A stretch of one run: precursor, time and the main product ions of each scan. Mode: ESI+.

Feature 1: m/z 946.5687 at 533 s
pk 146.978 506
pk 200.946 132
pk 605.551 158
pk 627.531 352
pk 751.532 449
pk 752.528 221
pk 781.193 115
pk 810.526 293
pk 810.599 1000
pk 811.604 326

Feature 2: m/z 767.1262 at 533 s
pk 184.025 92
pk 184.069 284
pk 185.072 101
pk 339.287 234
pk 340.290 116
pk 341.297 216
pk 623.503 356
pk 624.498 166
pk 627.533 129
pk 767.136 1000

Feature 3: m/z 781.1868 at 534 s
pk 184.068 17
pk 299.057 15
pk 300.062 9
pk 301.058 9
pk 355.066 19
pk 356.071 18
pk 357.060 12
pk 359.019 8
pk 361.028 8
pk 781.187 1000

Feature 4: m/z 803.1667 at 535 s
pk 146.972 115
pk 184.071 1000
pk 185.075 148
pk 359.053 445
pk 467.094 369
pk 468.093 221
pk 541.026 100
pk 541.123 443
pk 542.113 227
pk 543.127 187

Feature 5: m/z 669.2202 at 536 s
pk 225.044 14
pk 285.029 16
pk 286.249 15
pk 352.840 13
pk 401.320 12
pk 613.160 28
pk 640.992 11
pk 667.465 14
pk 667.589 12
pk 669.219 1000

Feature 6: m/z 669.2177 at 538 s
pk 157.034 39
pk 158.962 40
pk 200.957 40
pk 226.950 92
pk 244.967 41
pk 311.281 44
pk 393.276 35
pk 613.146 46
pk 667.422 72
pk 669.219 1000

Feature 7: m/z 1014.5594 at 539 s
pk 146.979 377
pk 226.947 88
pk 625.512 97
pk 627.519 232
pk 628.540 85
pk 751.529 365
pk 752.529 149
pk 810.600 1000
pk 811.599 507
pk 812.580 89

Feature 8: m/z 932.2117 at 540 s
pk 146.979 64
pk 326.039 84
pk 371.088 68
pk 625.516 66
pk 627.509 112
pk 751.527 86
pk 808.474 75
pk 810.583 169
pk 811.583 120
pk 932.212 1000

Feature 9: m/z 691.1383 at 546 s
pk 216.925 13
pk 223.064 21
pk 224.068 12
pk 225.055 27
pk 299.059 19
pk 301.059 22
pk 355.066 12
pk 356.073 16
pk 357.068 30
pk 691.138 1000

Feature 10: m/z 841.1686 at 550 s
pk 146.976 67
pk 184.070 1000
pk 185.067 182
pk 699.545 37
pk 700.542 40
pk 761.569 38
pk 838.592 43
pk 838.647 51
pk 839.148 33
pk 839.206 36

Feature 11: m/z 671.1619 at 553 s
pk 167.050 133
pk 299.058 181
pk 303.221 169
pk 355.070 185
pk 359.026 476
pk 360.042 143
pk 361.025 138
pk 629.375 438
pk 630.379 175
pk 671.161 1000

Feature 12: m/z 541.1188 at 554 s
pk 134.999 7
pk 167.052 13
pk 256.245 8
pk 283.047 10
pk 284.040 8
pk 303.061 8
pk 311.286 8
pk 346.974 10
pk 361.023 11
pk 541.116 1000

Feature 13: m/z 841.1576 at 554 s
pk 146.980 31
pk 184.071 326
pk 216.922 31
pk 226.950 42
pk 476.999 27
pk 752.523 25
pk 838.638 29
pk 838.695 27
pk 839.196 39
pk 841.156 1000

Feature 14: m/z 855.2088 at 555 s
pk 184.070 8
pk 299.061 10
pk 300.053 7
pk 355.068 19
pk 356.067 13
pk 357.068 13
pk 359.023 9
pk 360.028 7
pk 361.024 7
pk 855.206 1000

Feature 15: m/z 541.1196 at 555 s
pk 301.051 6
pk 541.119 1000

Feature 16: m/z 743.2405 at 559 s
pk 200.952 20
pk 301.142 11
pk 345.163 17
pk 615.114 11
pk 687.207 29
pk 688.151 15
pk 689.187 20
pk 741.067 14
pk 741.492 17
pk 743.239 1000

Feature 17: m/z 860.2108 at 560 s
pk 146.980 136
pk 158.966 48
pk 226.952 79
pk 677.556 45
pk 856.210 548
pk 857.087 159
pk 857.206 1000
pk 858.006 62
pk 858.203 854
pk 860.199 322

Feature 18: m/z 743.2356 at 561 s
pk 184.069 36
pk 200.956 31
pk 320.212 32
pk 560.503 55
pk 605.548 28
pk 687.181 60
pk 688.192 33
pk 739.567 39
pk 741.516 32
pk 743.240 1000

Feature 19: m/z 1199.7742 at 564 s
pk 730.258 17
pk 751.498 18
pk 787.338 22
pk 810.603 28
pk 845.517 18
pk 1197.654 33
pk 1197.771 94
pk 1199.778 1000

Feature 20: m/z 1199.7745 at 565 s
pk 620.246 13
pk 729.277 11
pk 732.396 9
pk 897.463 14
pk 897.523 9
pk 922.607 9
pk 1197.681 29
pk 1197.784 20
pk 1199.773 1000

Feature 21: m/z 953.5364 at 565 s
pk 163.109 313
pk 415.177 194
pk 563.223 1000
pk 564.223 367
pk 619.290 711
pk 620.270 228
pk 675.349 600
pk 676.347 243
pk 731.414 321
pk 732.416 224

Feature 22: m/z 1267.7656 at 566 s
pk 1199.470 74
pk 1199.773 1000
pk 1200.378 52
pk 1200.494 51
pk 1200.769 855
pk 1201.636 81
pk 1201.731 339
pk 1201.783 445
pk 1202.724 63
pk 1202.792 124

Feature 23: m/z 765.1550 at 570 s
pk 223.063 30
pk 225.044 18
pk 299.060 27
pk 300.062 13
pk 301.060 19
pk 355.072 23
pk 356.070 17
pk 357.062 20
pk 623.496 22
pk 765.156 1000

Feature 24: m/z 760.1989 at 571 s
pk 184.068 331
pk 223.060 812
pk 225.041 344
pk 285.006 317
pk 299.062 1000
pk 355.067 996
pk 356.065 339
pk 357.062 270
pk 359.028 293
pk 371.096 245

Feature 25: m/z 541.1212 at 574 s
pk 200.948 129
pk 256.264 112
pk 264.266 182
pk 265.272 87
pk 266.289 67
pk 284.297 130
pk 538.398 133
pk 539.299 56
pk 539.388 129
pk 541.120 1000

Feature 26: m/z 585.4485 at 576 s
pk 158.956 83
pk 213.077 45
pk 216.913 58
pk 226.928 45
pk 226.949 105
pk 244.825 47
pk 246.069 48
pk 529.404 67
pk 530.396 68
pk 585.446 1000

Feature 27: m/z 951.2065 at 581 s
pk 146.980 234
pk 226.947 307
pk 326.064 225
pk 433.078 216
pk 467.086 265
pk 468.080 230
pk 541.118 1000
pk 542.127 320
pk 543.130 264
pk 811.602 267

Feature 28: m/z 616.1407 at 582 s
pk 239.093 30
pk 240.094 22
pk 241.090 31
pk 287.003 29
pk 301.057 40
pk 356.069 29
pk 357.065 61
pk 358.065 54
pk 359.067 32
pk 616.140 1000

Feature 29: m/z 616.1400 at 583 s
pk 239.092 37
pk 240.094 30
pk 241.090 26
pk 287.008 25
pk 300.061 27
pk 301.057 25
pk 356.072 26
pk 357.069 48
pk 358.066 49
pk 616.141 1000

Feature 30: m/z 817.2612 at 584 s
pk 184.069 39
pk 216.921 31
pk 226.948 104
pk 270.983 38
pk 544.277 38
pk 638.606 33
pk 682.567 51
pk 685.431 221
pk 686.384 31
pk 817.259 1000

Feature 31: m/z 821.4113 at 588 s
pk 685.253 22
pk 685.435 1000
pk 686.438 465
pk 687.441 123
pk 703.431 21
pk 726.466 22
pk 818.257 40
pk 819.248 69

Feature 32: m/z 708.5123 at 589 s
pk 439.195 183
pk 495.266 1000
pk 496.220 147
pk 496.266 408
pk 551.328 858
pk 552.332 435
pk 607.389 883
pk 608.396 426
pk 663.449 458
pk 664.438 181

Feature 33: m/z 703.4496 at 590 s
pk 158.962 226
pk 226.951 1000
pk 227.956 104
pk 237.081 86
pk 239.098 115
pk 294.943 115
pk 362.882 74
pk 430.902 101
pk 551.347 84
pk 701.419 101

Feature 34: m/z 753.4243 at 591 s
pk 216.921 55
pk 226.955 54
pk 551.322 72
pk 615.489 88
pk 685.258 84
pk 685.436 1000
pk 686.368 127
pk 686.445 522
pk 687.450 136
pk 751.566 68

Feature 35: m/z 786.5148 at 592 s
pk 124.083 147
pk 125.081 43
pk 164.003 110
pk 184.071 1000
pk 226.947 49
pk 623.506 46
pk 645.485 132
pk 646.490 63
pk 743.475 56
pk 786.510 63

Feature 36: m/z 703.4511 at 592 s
pk 96.080 50
pk 158.958 200
pk 159.107 53
pk 184.075 75
pk 226.952 1000
pk 238.073 107
pk 294.937 122
pk 607.386 62
pk 701.259 119
pk 701.584 65

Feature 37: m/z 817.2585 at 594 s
pk 153.134 276
pk 158.963 131
pk 184.071 135
pk 226.948 240
pk 270.979 158
pk 299.067 113
pk 685.383 200
pk 685.447 412
pk 815.497 114
pk 817.252 1000

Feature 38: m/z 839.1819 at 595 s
pk 184.069 86
pk 225.041 67
pk 226.953 389
pk 299.064 87
pk 355.062 98
pk 356.071 86
pk 357.072 69
pk 362.927 121
pk 430.916 102
pk 839.181 1000

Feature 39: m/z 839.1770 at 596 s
pk 158.959 57
pk 184.070 43
pk 200.948 74
pk 226.950 395
pk 294.946 46
pk 301.045 46
pk 355.067 69
pk 357.059 49
pk 362.916 89
pk 839.182 1000

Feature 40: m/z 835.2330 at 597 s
pk 223.060 589
pk 225.041 268
pk 226.951 521
pk 297.088 293
pk 299.061 569
pk 355.069 1000
pk 356.071 378
pk 359.029 623
pk 373.087 341
pk 833.270 306

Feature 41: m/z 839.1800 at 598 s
pk 223.063 48
pk 226.950 89
pk 299.066 46
pk 355.073 67
pk 356.066 35
pk 357.065 37
pk 362.926 72
pk 373.099 33
pk 430.915 38
pk 839.180 1000

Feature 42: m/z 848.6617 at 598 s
pk 146.952 53
pk 158.966 78
pk 200.949 98
pk 216.921 111
pk 226.949 78
pk 588.552 59
pk 783.550 58
pk 845.110 77
pk 845.168 57
pk 848.663 1000

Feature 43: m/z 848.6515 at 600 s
pk 158.960 42
pk 176.064 54
pk 216.922 79
pk 226.951 154
pk 299.061 40
pk 597.483 45
pk 845.118 50
pk 845.174 44
pk 846.186 46
pk 848.664 1000

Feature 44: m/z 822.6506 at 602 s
pk 158.943 43
pk 158.962 93
pk 184.072 53
pk 218.918 40
pk 226.954 98
pk 264.271 71
pk 685.424 198
pk 686.373 50
pk 686.444 132
pk 822.645 1000

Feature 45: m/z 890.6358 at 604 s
pk 158.951 66
pk 164.917 71
pk 226.947 106
pk 352.897 68
pk 685.430 104
pk 822.648 1000
pk 823.648 724
pk 824.480 75
pk 824.659 176
pk 825.536 71

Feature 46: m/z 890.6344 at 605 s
pk 158.962 112
pk 164.920 77
pk 218.920 101
pk 226.950 277
pk 822.644 1000
pk 823.547 110
pk 823.621 306
pk 823.649 305
pk 824.483 73
pk 824.650 140

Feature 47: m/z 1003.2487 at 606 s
pk 226.948 48
pk 299.063 47
pk 300.065 33
pk 355.069 70
pk 356.068 44
pk 357.068 46
pk 359.020 46
pk 371.094 42
pk 372.103 33
pk 1003.249 1000

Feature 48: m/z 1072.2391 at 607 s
pk 507.093 388
pk 508.098 222
pk 541.120 1000
pk 542.118 398
pk 543.118 217
pk 615.149 239
pk 1003.246 323
pk 1004.247 470
pk 1005.252 392
pk 1006.245 212

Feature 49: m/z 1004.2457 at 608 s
pk 226.951 24
pk 285.008 17
pk 299.064 21
pk 301.056 19
pk 355.072 53
pk 356.074 31
pk 357.069 44
pk 359.028 31
pk 372.102 17
pk 1004.249 1000

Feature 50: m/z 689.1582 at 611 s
pk 225.041 55
pk 239.092 61
pk 241.087 42
pk 357.066 39
pk 359.025 58
pk 360.024 51
pk 361.025 86
pk 431.084 54
pk 686.438 56
pk 689.157 1000

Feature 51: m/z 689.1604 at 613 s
pk 167.052 35
pk 225.043 34
pk 239.092 44
pk 357.067 27
pk 359.026 53
pk 360.027 36
pk 361.026 58
pk 362.028 21
pk 431.088 24
pk 689.159 1000

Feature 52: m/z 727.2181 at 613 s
pk 225.042 232
pk 239.092 389
pk 299.060 205
pk 355.072 191
pk 359.031 1000
pk 360.023 376
pk 361.030 225
pk 429.087 317
pk 685.441 710
pk 686.438 246

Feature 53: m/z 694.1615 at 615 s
pk 158.964 26
pk 216.926 34
pk 226.951 64
pk 690.143 58
pk 690.985 33
pk 691.155 1000
pk 692.160 628
pk 694.161 126

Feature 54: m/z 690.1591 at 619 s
pk 167.056 72
pk 216.913 55
pk 226.954 88
pk 239.094 67
pk 359.027 70
pk 361.024 97
pk 362.031 58
pk 686.439 82
pk 687.434 56
pk 690.161 1000

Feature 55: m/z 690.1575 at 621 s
pk 167.052 77
pk 216.918 65
pk 226.949 78
pk 227.038 70
pk 287.008 62
pk 360.029 90
pk 361.027 88
pk 362.026 81
pk 686.434 100
pk 690.155 1000

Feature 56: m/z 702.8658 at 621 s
pk 149.120 58
pk 158.960 306
pk 226.948 1000
pk 227.950 93
pk 228.943 49
pk 294.931 118
pk 299.130 59
pk 362.900 106
pk 362.924 151
pk 430.902 67

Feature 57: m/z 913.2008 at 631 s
pk 158.957 117
pk 225.021 100
pk 226.947 359
pk 299.068 96
pk 300.063 188
pk 356.067 145
pk 362.926 103
pk 437.867 95
pk 848.664 114
pk 913.204 1000

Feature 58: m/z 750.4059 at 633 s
pk 134.998 92
pk 226.948 177
pk 270.976 61
pk 616.565 96
pk 709.247 70
pk 709.379 1000
pk 710.383 558
pk 711.340 279
pk 711.383 405
pk 712.383 235

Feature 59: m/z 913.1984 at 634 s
pk 223.066 53
pk 226.942 81
pk 287.008 34
pk 299.056 41
pk 301.058 32
pk 355.070 50
pk 356.073 51
pk 357.069 44
pk 359.022 34
pk 913.195 1000

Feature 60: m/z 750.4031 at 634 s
pk 216.919 80
pk 226.950 86
pk 616.560 199
pk 709.222 129
pk 709.380 1000
pk 710.229 81
pk 710.390 525
pk 711.306 123
pk 711.381 609
pk 712.389 215

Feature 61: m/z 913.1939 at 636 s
pk 158.964 31
pk 223.066 60
pk 226.948 130
pk 299.057 82
pk 300.058 42
pk 355.070 91
pk 356.071 45
pk 357.069 79
pk 371.094 45
pk 913.196 1000

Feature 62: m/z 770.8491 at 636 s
pk 158.959 122
pk 206.892 33
pk 216.907 33
pk 226.888 55
pk 226.950 1000
pk 294.912 44
pk 294.936 61
pk 321.283 30
pk 362.923 158
pk 430.914 59

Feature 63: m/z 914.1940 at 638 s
pk 158.961 49
pk 223.056 58
pk 226.949 177
pk 299.064 70
pk 300.045 68
pk 355.064 90
pk 356.056 48
pk 357.068 59
pk 431.101 51
pk 914.192 1000

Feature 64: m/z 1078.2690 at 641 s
pk 226.953 121
pk 355.059 55
pk 356.068 48
pk 357.067 48
pk 372.107 53
pk 373.091 63
pk 430.910 45
pk 808.477 73
pk 810.610 95
pk 1078.265 1000

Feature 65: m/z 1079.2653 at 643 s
pk 355.062 35
pk 358.065 25
pk 808.482 58
pk 809.480 27
pk 810.597 93
pk 811.600 32
pk 1077.023 35
pk 1077.068 43
pk 1077.269 1000
pk 1079.263 923

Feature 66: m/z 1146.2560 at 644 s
pk 226.953 236
pk 467.101 246
pk 541.120 1000
pk 542.122 462
pk 543.114 270
pk 581.120 376
pk 615.138 268
pk 1077.264 423
pk 1078.267 332
pk 1079.291 415

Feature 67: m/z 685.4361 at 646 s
pk 167.053 238
pk 226.950 245
pk 239.098 270
pk 355.066 219
pk 357.070 144
pk 359.022 252
pk 360.030 121
pk 429.088 135
pk 619.515 129
pk 685.438 1000

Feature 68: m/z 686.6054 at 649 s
pk 167.048 95
pk 225.039 109
pk 226.948 139
pk 239.089 182
pk 285.011 123
pk 355.055 200
pk 359.026 303
pk 619.518 127
pk 620.521 124
pk 686.603 1000

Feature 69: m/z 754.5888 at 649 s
pk 129.975 53
pk 146.978 48
pk 158.955 84
pk 200.954 52
pk 226.937 95
pk 619.532 79
pk 686.416 76
pk 686.605 1000
pk 687.609 378
pk 688.617 180

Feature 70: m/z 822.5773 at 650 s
pk 158.940 64
pk 158.963 55
pk 216.931 51
pk 226.924 58
pk 226.955 60
pk 362.924 44
pk 686.523 154
pk 686.603 1000
pk 687.612 459
pk 688.605 120

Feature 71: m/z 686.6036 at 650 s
pk 167.052 98
pk 225.042 68
pk 239.088 86
pk 240.092 64
pk 355.057 60
pk 359.025 170
pk 361.027 55
pk 421.953 47
pk 619.529 75
pk 686.601 1000

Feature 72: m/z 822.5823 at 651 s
pk 120.965 31
pk 153.097 35
pk 226.950 75
pk 362.919 32
pk 686.448 40
pk 686.608 1000
pk 687.523 83
pk 687.607 459
pk 688.613 115
pk 689.623 35

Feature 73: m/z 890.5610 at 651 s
pk 158.958 825
pk 166.082 74
pk 216.937 72
pk 226.949 1000
pk 227.953 91
pk 264.060 74
pk 686.495 57
pk 686.550 112
pk 686.612 186
pk 687.603 159

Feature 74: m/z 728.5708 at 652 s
pk 158.958 77
pk 226.946 85
pk 660.591 1000
pk 661.481 76
pk 661.592 400
pk 662.571 139
pk 685.431 367
pk 686.362 64
pk 686.436 241
pk 687.439 52

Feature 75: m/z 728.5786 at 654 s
pk 158.954 36
pk 200.953 42
pk 454.958 35
pk 660.458 36
pk 660.588 1000
pk 661.590 335
pk 662.589 139
pk 685.441 270
pk 686.419 123
pk 687.456 50

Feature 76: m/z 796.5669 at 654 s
pk 146.978 56
pk 197.974 38
pk 226.948 120
pk 660.448 107
pk 660.585 1000
pk 661.516 104
pk 661.587 427
pk 662.578 133
pk 663.592 55
pk 793.510 51

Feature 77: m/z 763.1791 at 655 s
pk 167.054 103
pk 239.092 81
pk 240.092 48
pk 299.057 172
pk 300.055 118
pk 301.056 81
pk 355.068 52
pk 359.024 51
pk 361.020 93
pk 763.173 1000

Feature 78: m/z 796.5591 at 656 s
pk 167.050 46
pk 270.977 59
pk 299.057 182
pk 359.015 50
pk 373.078 51
pk 660.591 1000
pk 661.424 54
pk 661.587 463
pk 662.551 72
pk 662.598 180

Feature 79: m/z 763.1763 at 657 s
pk 167.053 48
pk 168.057 29
pk 239.091 57
pk 241.090 30
pk 299.059 111
pk 300.059 73
pk 301.058 54
pk 359.026 61
pk 361.024 50
pk 763.174 1000

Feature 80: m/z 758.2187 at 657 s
pk 167.051 510
pk 225.039 257
pk 239.093 457
pk 299.058 1000
pk 300.059 298
pk 355.068 322
pk 359.025 575
pk 360.026 197
pk 415.034 248
pk 429.085 171

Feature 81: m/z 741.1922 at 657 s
pk 167.052 382
pk 225.038 307
pk 239.087 273
pk 299.061 1000
pk 300.057 221
pk 301.058 173
pk 344.969 123
pk 355.072 157
pk 359.023 354
pk 360.022 129

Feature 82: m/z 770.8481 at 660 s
pk 158.960 169
pk 226.948 1000
pk 294.933 193
pk 362.875 80
pk 362.926 210
pk 430.908 109
pk 767.175 417
pk 768.084 55
pk 768.183 492
pk 769.142 124

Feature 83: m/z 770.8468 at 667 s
pk 158.960 183
pk 226.949 1000
pk 227.954 64
pk 294.936 106
pk 298.027 42
pk 362.921 132
pk 430.913 111
pk 767.179 66
pk 768.177 45
pk 769.180 40

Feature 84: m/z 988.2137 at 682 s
pk 226.952 142
pk 301.059 53
pk 355.064 82
pk 357.061 85
pk 361.023 49
pk 362.930 75
pk 371.098 52
pk 431.087 57
pk 850.665 53
pk 988.208 1000

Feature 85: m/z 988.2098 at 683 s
pk 224.051 70
pk 226.920 65
pk 226.952 148
pk 301.047 83
pk 356.065 124
pk 357.065 121
pk 371.101 72
pk 431.079 78
pk 850.698 70
pk 988.219 1000

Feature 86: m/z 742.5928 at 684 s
pk 200.947 83
pk 226.944 179
pk 270.975 120
pk 670.620 93
pk 671.612 222
pk 672.576 89
pk 674.612 1000
pk 675.508 111
pk 675.602 542
pk 676.607 190

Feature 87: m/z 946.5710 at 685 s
pk 146.979 198
pk 158.958 235
pk 226.951 1000
pk 227.952 111
pk 294.941 135
pk 627.532 139
pk 751.527 164
pk 810.484 130
pk 810.598 382
pk 811.604 172

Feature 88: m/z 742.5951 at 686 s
pk 176.068 94
pk 200.949 116
pk 226.941 116
pk 336.945 76
pk 670.561 90
pk 670.615 109
pk 671.618 305
pk 674.610 1000
pk 675.606 494
pk 676.603 147

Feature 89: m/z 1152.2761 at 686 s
pk 226.950 248
pk 355.056 90
pk 356.077 84
pk 359.016 80
pk 371.093 88
pk 373.078 89
pk 429.093 109
pk 810.596 275
pk 811.611 136
pk 1152.283 1000

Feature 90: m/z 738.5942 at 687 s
pk 226.911 60
pk 226.947 104
pk 670.431 67
pk 670.609 1000
pk 671.440 61
pk 671.502 92
pk 671.550 100
pk 671.607 539
pk 672.620 100
pk 674.597 235

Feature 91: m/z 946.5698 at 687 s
pk 158.960 376
pk 226.949 1000
pk 294.931 184
pk 627.536 166
pk 751.516 158
pk 752.523 137
pk 808.487 136
pk 810.594 437
pk 811.544 140
pk 811.609 192

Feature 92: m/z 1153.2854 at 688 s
pk 158.961 74
pk 226.948 335
pk 297.089 57
pk 355.063 90
pk 360.020 62
pk 374.076 80
pk 810.605 88
pk 811.588 58
pk 1151.284 785
pk 1153.280 1000

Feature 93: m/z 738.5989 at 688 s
pk 158.958 88
pk 226.921 47
pk 226.950 201
pk 227.950 62
pk 294.931 48
pk 670.502 140
pk 670.606 1000
pk 671.612 484
pk 672.627 121
pk 674.615 387

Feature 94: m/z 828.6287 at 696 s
pk 117.057 50
pk 147.999 1000
pk 148.997 51
pk 158.958 121
pk 226.951 171
pk 270.976 91
pk 321.240 69
pk 362.923 49
pk 763.189 45
pk 803.577 43

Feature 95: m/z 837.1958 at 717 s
pk 167.053 50
pk 226.950 133
pk 239.091 101
pk 240.093 50
pk 299.059 66
pk 300.057 53
pk 355.069 92
pk 356.071 74
pk 357.068 83
pk 837.197 1000

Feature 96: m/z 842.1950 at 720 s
pk 158.962 32
pk 226.952 184
pk 362.921 61
pk 430.911 26
pk 838.200 605
pk 838.997 33
pk 839.034 54
pk 839.195 1000
pk 840.194 860
pk 842.191 229

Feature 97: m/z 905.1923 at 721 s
pk 226.950 1000
pk 227.956 168
pk 294.932 232
pk 362.930 501
pk 430.910 236
pk 498.896 123
pk 837.205 620
pk 838.205 353
pk 839.194 409
pk 840.234 122

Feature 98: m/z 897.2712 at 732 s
pk 158.962 242
pk 226.947 1000
pk 294.934 168
pk 352.897 216
pk 362.926 245
pk 404.911 168
pk 420.879 176
pk 430.916 209
pk 627.534 133
pk 810.604 109

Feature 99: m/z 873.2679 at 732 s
pk 146.978 184
pk 158.960 287
pk 226.950 1000
pk 294.938 215
pk 362.922 418
pk 430.911 373
pk 808.429 234
pk 808.471 514
pk 809.498 250
pk 810.605 266

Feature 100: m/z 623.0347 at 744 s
pk 351.957 161
pk 393.971 257
pk 413.973 155
pk 415.973 174
pk 455.987 349
pk 475.991 227
pk 477.990 349
pk 540.006 1000
pk 558.014 392
pk 623.030 936

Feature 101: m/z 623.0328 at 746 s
pk 331.958 121
pk 393.966 211
pk 415.970 179
pk 455.988 232
pk 475.987 229
pk 477.989 350
pk 540.008 961
pk 540.997 186
pk 558.016 382
pk 623.032 1000

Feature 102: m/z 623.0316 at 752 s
pk 331.955 155
pk 393.967 214
pk 413.979 130
pk 415.971 130
pk 455.987 244
pk 475.994 277
pk 477.988 331
pk 540.006 1000
pk 558.015 303
pk 623.031 790

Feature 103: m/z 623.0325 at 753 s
pk 331.954 153
pk 393.968 252
pk 413.975 145
pk 415.971 173
pk 455.987 216
pk 475.993 263
pk 477.990 439
pk 540.006 986
pk 558.018 357
pk 623.034 1000

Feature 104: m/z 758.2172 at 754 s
pk 167.056 315
pk 168.052 189
pk 184.070 198
pk 225.036 242
pk 239.094 262
pk 299.060 1000
pk 355.067 191
pk 359.028 412
pk 360.022 179
pk 415.038 286

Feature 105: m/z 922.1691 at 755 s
pk 178.976 21
pk 301.140 1000
pk 302.146 219
pk 303.104 25
pk 303.142 38
pk 305.211 21
pk 342.101 20
pk 342.164 58
pk 622.028 58
pk 643.988 61

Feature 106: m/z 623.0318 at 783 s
pk 331.954 123
pk 393.969 227
pk 413.977 176
pk 415.973 143
pk 455.986 209
pk 475.993 233
pk 477.989 399
pk 540.005 1000
pk 558.017 355
pk 623.034 910

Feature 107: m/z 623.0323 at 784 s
pk 331.955 134
pk 393.967 206
pk 413.976 146
pk 455.986 196
pk 475.992 244
pk 477.989 370
pk 540.007 1000
pk 541.011 124
pk 558.017 370
pk 623.031 872

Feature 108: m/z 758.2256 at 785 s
pk 167.052 585
pk 225.043 436
pk 239.092 471
pk 281.050 293
pk 299.058 1000
pk 300.062 259
pk 344.975 188
pk 355.072 199
pk 359.030 450
pk 415.028 352

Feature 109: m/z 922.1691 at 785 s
pk 245.076 23
pk 279.877 21
pk 301.041 22
pk 301.136 1000
pk 302.143 206
pk 622.030 22
pk 643.998 42

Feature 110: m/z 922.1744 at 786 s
pk 301.139 1000
pk 302.095 37
pk 302.142 254
pk 321.827 28
pk 388.869 26
pk 571.572 26
pk 622.026 31
pk 643.971 42
pk 758.551 24

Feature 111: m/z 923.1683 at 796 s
pk 301.139 1000
pk 302.149 111
pk 303.135 35
pk 342.173 44
pk 622.045 52
pk 644.015 67
pk 648.525 34

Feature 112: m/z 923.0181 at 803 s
pk 301.138 1000
pk 302.134 134
pk 303.148 89
pk 622.029 38
pk 644.009 96

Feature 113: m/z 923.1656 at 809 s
pk 175.037 49
pk 301.142 1000
pk 302.108 54
pk 302.143 194
pk 303.138 43
pk 353.961 38
pk 639.888 38
pk 644.015 56
pk 789.968 44

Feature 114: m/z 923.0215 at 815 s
pk 301.139 1000
pk 302.141 317
pk 392.847 61
pk 644.000 87
pk 644.047 97
pk 677.974 58
pk 923.032 209

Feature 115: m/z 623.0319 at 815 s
pk 393.970 245
pk 413.978 156
pk 415.971 151
pk 455.987 196
pk 475.991 238
pk 477.991 382
pk 540.006 1000
pk 541.012 127
pk 558.013 357
pk 623.032 896

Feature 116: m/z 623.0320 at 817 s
pk 331.954 122
pk 393.969 259
pk 413.978 163
pk 415.972 136
pk 455.986 214
pk 475.996 234
pk 477.989 400
pk 540.005 1000
pk 558.017 335
pk 623.033 948

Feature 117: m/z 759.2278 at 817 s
pk 167.056 320
pk 225.042 198
pk 239.094 409
pk 285.006 130
pk 299.061 1000
pk 300.061 241
pk 301.054 173
pk 355.073 318
pk 359.025 476
pk 360.034 164

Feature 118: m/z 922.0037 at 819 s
pk 301.072 66
pk 301.140 1000
pk 302.150 140
pk 303.127 33
pk 319.146 38
pk 337.103 40
pk 342.147 28
pk 644.019 64
pk 813.865 28
pk 922.016 371

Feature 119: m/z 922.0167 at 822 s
pk 266.974 36
pk 301.057 66
pk 301.137 1000
pk 302.073 41
pk 302.143 263
pk 303.142 43
pk 622.024 37
pk 643.935 39
pk 644.002 73
pk 922.006 497

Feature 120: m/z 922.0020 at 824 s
pk 301.057 58
pk 301.135 1000
pk 302.049 47
pk 302.143 212
pk 578.790 52
pk 644.003 70
pk 644.040 90
pk 922.013 638

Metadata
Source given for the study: animalia
Acquired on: maXis
Preparation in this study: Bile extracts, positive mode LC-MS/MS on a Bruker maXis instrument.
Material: bile
Method: positive mode LC-MS/MS, maXis
Title: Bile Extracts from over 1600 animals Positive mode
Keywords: Bile Acids, Animals, Bile Salts
Repository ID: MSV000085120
